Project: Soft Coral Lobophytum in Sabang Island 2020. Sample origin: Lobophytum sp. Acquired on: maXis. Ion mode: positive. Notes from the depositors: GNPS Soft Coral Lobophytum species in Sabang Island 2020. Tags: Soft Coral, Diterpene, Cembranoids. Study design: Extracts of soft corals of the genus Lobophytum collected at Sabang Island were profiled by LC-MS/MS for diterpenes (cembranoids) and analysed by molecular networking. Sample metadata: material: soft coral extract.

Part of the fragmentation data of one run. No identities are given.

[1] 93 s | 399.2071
m/z	intensity
399.2068	10000
357.1921	104
341.1975	229
340.1854	267
339.1830	1755
145.0778	96

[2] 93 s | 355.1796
m/z	intensity
355.1788	10000
353.1990	8633
339.1812	4373
338.1718	1334
337.1652	4341
251.9902	1206
219.0493	1174
197.1090	1222
121.0723	1897
76.9749	1222

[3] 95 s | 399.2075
m/z	intensity
399.2067	10000
357.1970	61
341.1950	182
340.1878	352
339.1816	1466
157.0815	61
111.0518	77

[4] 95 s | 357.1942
m/z	intensity
357.1930	10000
355.2157	2773
355.1793	3599
339.1815	1224
299.1866	920
215.1271	798
171.0903	677
169.0794	731
145.0747	812
105.0386	846

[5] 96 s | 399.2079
m/z	intensity
399.2074	10000
357.1997	187
341.1995	520
341.1684	145
340.1837	471
339.1826	2493
215.1249	136
145.0768	179
126.0763	134
115.9329	202

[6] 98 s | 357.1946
m/z	intensity
357.1953	10000
355.2167	1096
355.1783	2042
340.1790	394
339.1836	2913
337.1675	359
299.1496	760
157.0769	267
135.0562	256
116.9454	262

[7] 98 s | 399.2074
m/z	intensity
399.2065	10000
357.1932	651
341.1966	291
340.1873	494
339.1835	2581
288.9175	345
135.0531	402
133.9425	414
115.9304	693
105.0376	291

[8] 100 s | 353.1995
m/z	intensity
353.1991	10000
337.1658	2343
174.8788	1892
139.0520	1937
133.0744	1682
123.0554	1411
121.0734	1382
119.0563	1366
107.0557	1606
93.0383	1351

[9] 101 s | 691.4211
m/z	intensity
373.1909	1092
361.2216	863
360.2152	2012
359.2105	9531
358.2005	2432
357.1946	10000
356.1819	1370
355.2183	1179
355.1791	4297
339.1843	1136

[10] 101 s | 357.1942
m/z	intensity
357.1945	10000
355.2135	1071
355.1756	4871
340.1847	1375
339.1842	6021
188.8923	458
173.1062	440
158.9906	417
145.0694	440
144.9653	453

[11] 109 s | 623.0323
m/z	intensity
623.0323	10000
558.0153	2789
541.0062	1045
540.0046	8728
477.9853	3403
475.9898	1801
455.9836	1642
415.9662	1030
413.9697	1178
393.9638	2196

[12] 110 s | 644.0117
m/z	intensity
644.0110	4873
602.0272	831
343.2139	1367
343.1774	1118
341.2006	2427
339.1802	3289
328.2227	3269
327.2181	10000
326.2088	1412
325.2037	5513

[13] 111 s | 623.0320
m/z	intensity
623.0319	10000
558.0136	2580
541.0087	954
540.0034	7453
477.9852	3078
475.9897	1791
455.9844	1385
415.9666	1078
413.9713	1294
393.9639	1549

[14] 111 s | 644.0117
m/z	intensity
644.0120	7070
343.1772	1073
341.1959	1268
340.1885	1135
339.1838	2920
329.2248	1589
328.2169	2898
327.2192	10000
326.2093	1182
325.2030	5879

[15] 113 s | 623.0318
m/z	intensity
623.0319	10000
558.0158	2983
540.0039	9130
477.9854	3659
475.9893	2017
455.9836	1910
415.9656	1138
413.9706	1307
393.9636	2185
331.9446	985

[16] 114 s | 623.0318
m/z	intensity
623.0317	10000
558.0153	2362
541.0062	1117
540.0039	8322
477.9858	3280
475.9911	1561
455.9828	1648
415.9658	1136
413.9708	1049
393.9638	1925

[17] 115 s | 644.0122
m/z	intensity
644.0087	5732
355.1785	1014
343.2125	1248
342.1987	1224
341.1954	3269
339.1897	2505
328.2230	2434
327.2192	10000
326.2077	1287
325.2035	5220

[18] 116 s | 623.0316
m/z	intensity
623.0317	10000
558.0153	2707
541.0076	1122
540.0035	8611
477.9854	3129
475.9905	2046
455.9819	1513
415.9658	1229
413.9702	1216
393.9638	1750

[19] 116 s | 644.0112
m/z	intensity
644.0113	4348
602.0214	1001
342.2041	1265
341.1952	3235
341.1628	805
339.1831	3611
328.2218	2438
327.2193	10000
326.2064	3010
325.2029	7354

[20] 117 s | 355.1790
m/z	intensity
355.1790	10000
353.1946	1536
339.1810	1265
337.1706	737
297.1335	584
242.8967	619
179.0496	716
177.0676	619
135.0527	764
90.9431	757

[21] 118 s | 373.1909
m/z	intensity
373.1908	10000
371.2112	793
371.1741	1118
355.1779	2218
213.1082	449
197.1131	522
163.0865	440
133.0752	440
100.9401	706
81.0378	687

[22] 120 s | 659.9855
m/z	intensity
359.2097	2087
358.1975	1388
357.1958	10000
355.1814	4526
343.2157	2098
343.1774	1019
341.1988	3594
339.1855	1259
327.2187	3269
325.2019	1622

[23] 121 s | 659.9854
m/z	intensity
359.2048	1559
358.1974	1170
357.1944	10000
356.1784	1208
355.1801	2345
343.2117	1665
341.1983	3650
339.1854	1481
327.2175	1859
325.2047	2213

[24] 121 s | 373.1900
m/z	intensity
373.1902	10000
371.1792	2544
355.1768	3848
269.9213	755
242.9439	763
211.1337	853
194.9124	828
181.0844	960
131.0566	739
84.9952	763

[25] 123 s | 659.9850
m/z	intensity
359.2150	3970
358.1967	2139
357.1954	10000
355.2118	1753
355.1815	3987
343.2126	4143
341.1993	5088
339.1822	1871
327.2185	3159
325.2036	2507

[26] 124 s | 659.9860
m/z	intensity
360.2150	1576
359.2103	7378
357.1935	10000
355.1799	3972
343.2162	4233
341.1986	2900
340.1884	1509
339.1823	2842
327.2191	4719
325.2028	2832

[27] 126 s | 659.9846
m/z	intensity
360.2227	1910
359.2095	7695
358.1984	2318
357.1935	10000
355.2162	2583
355.1781	2732
343.2145	3484
341.2003	4480
327.2185	5977
325.2031	5303

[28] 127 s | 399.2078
m/z	intensity
399.2070	10000
395.9569	186
359.2077	199
342.2009	313
341.2010	685
340.1868	412
339.1839	2313
198.1664	831
133.9439	251
115.9311	182

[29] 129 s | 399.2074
m/z	intensity
399.2069	10000
357.1967	182
341.1978	397
340.1881	191
339.1832	1787
198.1665	326
159.0952	115
87.0338	88

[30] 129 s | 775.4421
m/z	intensity
401.2203	1158
400.2107	2201
399.2070	10000

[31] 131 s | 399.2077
m/z	intensity
399.2075	10000
357.1920	217
342.2003	120
341.2001	544
340.1870	578
339.1839	2844
198.1649	197
144.9628	117
119.0580	145

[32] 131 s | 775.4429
m/z	intensity
401.2201	1813
400.2111	2488
399.2076	10000

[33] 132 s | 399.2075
m/z	intensity
399.2061	10000
341.2012	1024
341.1589	310
340.1861	654
339.1828	2622
199.1694	277
198.1669	519
173.0728	202
145.0738	197
115.9309	497

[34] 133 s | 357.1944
m/z	intensity
357.1938	10000
355.2143	1830
355.1766	2058
339.1851	773
225.1134	428
213.1457	461
197.1143	582
157.0772	591
121.0364	545
119.0583	568

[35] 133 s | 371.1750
m/z	intensity
371.1728	3838
369.1933	1559
309.9467	709
297.1300	738
296.1244	10000
199.0878	656
198.0824	3169
188.8967	785
155.0599	679
146.0465	909

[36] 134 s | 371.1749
m/z	intensity
371.1736	2251
369.1996	800
369.1579	872
349.7449	824
297.1314	1940
296.1254	10000
295.1169	788
198.0808	4192
188.8979	1266
107.0526	878

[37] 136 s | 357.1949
m/z	intensity
357.1938	10000
355.2160	1586
355.1797	2698
341.2038	603
339.1836	1240
197.1112	558
183.0978	648
128.0380	586
121.0379	737
107.0558	972

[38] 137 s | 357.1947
m/z	intensity
357.1953	10000
355.2146	2283
355.1795	4182
340.1851	995
339.1823	1447
197.1151	629
189.0666	531
145.0778	562
133.0743	848
119.0554	519

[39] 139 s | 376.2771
m/z	intensity
376.2766	10000
374.1953	1067
203.0895	2070
177.0686	685
164.0592	637
159.0571	804
147.0929	629
145.0767	661
119.0563	828
93.0366	904

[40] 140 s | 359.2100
m/z	intensity
359.2103	10000
357.1941	2284
339.1804	281
206.9115	250
197.1136	279
169.0800	277
159.0956	279
157.0775	377
145.0762	391
133.0728	256

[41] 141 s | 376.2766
m/z	intensity
376.2773	10000
374.1961	1881
332.1888	1014
253.1814	720
217.1044	1060
215.1225	708
203.0889	999
145.0767	906
143.0610	662
119.0575	720

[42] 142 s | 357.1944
m/z	intensity
357.1946	10000
355.2120	3005
355.1803	4819
339.1879	1088
157.0782	1372
145.0775	1038
143.0595	813
119.0580	856
107.0534	907
105.0379	864

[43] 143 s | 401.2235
m/z	intensity
401.2231	10000
399.2079	3401
342.1973	308
341.1987	1842
339.1816	957
279.1046	267
272.9254	298
171.0940	295
145.0722	280
133.0750	301

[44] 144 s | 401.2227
m/z	intensity
401.2242	10000
399.2062	3789
361.2213	305
345.1608	275
343.2121	327
341.1995	1818
339.1807	2070
159.0936	488
115.9315	311
107.0560	420

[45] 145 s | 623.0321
m/z	intensity
623.0320	10000
558.0150	2784
540.0038	8035
477.9858	2872
475.9904	1853
455.9833	1597
415.9663	950
413.9702	1187
393.9635	1944
331.9429	1026

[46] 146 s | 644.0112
m/z	intensity
644.0043	2878
358.2001	764
345.2288	872
341.2014	2191
339.1842	2245
328.2224	2330
327.2169	10000
326.2077	2330
325.2013	3496
323.1898	911

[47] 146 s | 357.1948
m/z	intensity
357.1942	10000
355.2128	2026
355.1819	1489
340.1852	657
339.1821	2754
159.0928	745
155.0590	696
144.9680	674
143.0597	685
107.0562	1100

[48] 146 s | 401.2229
m/z	intensity
401.2214	10000
399.2051	2197
383.1762	381
343.2085	432
343.1774	286
342.2064	892
341.1990	3640
339.1823	984
157.0749	254
147.0924	235

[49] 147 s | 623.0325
m/z	intensity
623.0317	10000
558.0147	2783
541.0076	941
540.0040	8274
477.9859	3099
475.9900	1944
455.9836	1673
415.9658	1224
413.9707	1172
393.9640	1743

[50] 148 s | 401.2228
m/z	intensity
401.2224	10000
399.2068	1542
371.1680	474
343.2105	440
342.1988	734
341.1979	2357
340.1854	585
339.1811	1661
151.0509	414
145.0768	636

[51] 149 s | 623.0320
m/z	intensity
623.0319	10000
558.0162	2596
541.0065	922
540.0044	7545
477.9856	2921
475.9902	1537
455.9832	1363
415.9657	1148
413.9706	1063
393.9630	1488

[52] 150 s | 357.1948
m/z	intensity
357.1932	10000
355.2179	2457
355.1780	4028
340.1856	693
339.1839	2416
301.1648	741
253.1793	728
209.1113	1112
169.0791	1338
107.0548	659

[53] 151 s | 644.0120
m/z	intensity
644.0081	4133
343.2121	1826
341.2000	1991
340.1855	1089
339.1803	2393
328.2239	967
327.2203	10000
327.1537	666
326.2105	917
325.2017	4836

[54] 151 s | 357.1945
m/z	intensity
357.1947	10000
355.2110	1759
355.1795	3508
341.2008	540
340.1878	684
339.1814	2659
213.1103	503
183.0938	641
159.0975	775
143.0604	952

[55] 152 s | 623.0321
m/z	intensity
623.0317	10000
558.0162	2808
540.0047	7994
477.9851	3234
475.9895	2033
455.9847	1444
415.9670	1234
413.9700	1040
393.9645	1901
331.9450	1202

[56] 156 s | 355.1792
m/z	intensity
355.1778	10000
353.2018	1974
353.1590	695
339.1806	1364
337.1670	855
173.1102	746
158.9016	649
145.0752	836
131.0578	1183
119.0570	727

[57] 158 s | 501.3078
m/z	intensity
186.0890	1483
185.0862	10000
157.0600	446
156.0571	3550

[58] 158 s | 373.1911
m/z	intensity
373.1904	10000
371.1757	2339
357.1964	589
355.1779	796
353.1613	531
185.1122	531
185.0770	514
133.0383	485
119.0564	485
91.0206	506

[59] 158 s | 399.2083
m/z	intensity
399.2077	10000
341.1951	483
340.1878	541
339.1838	2722
321.1715	149
203.0641	170
156.0698	160
135.0538	223
133.9448	187
130.9764	181

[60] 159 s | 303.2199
m/z	intensity
157.0771	6514
145.0756	5361
133.0743	8110
121.0724	7930
119.0570	10000
109.0343	5239
107.0553	6978
105.0390	5986
95.0526	5073
93.0374	5205
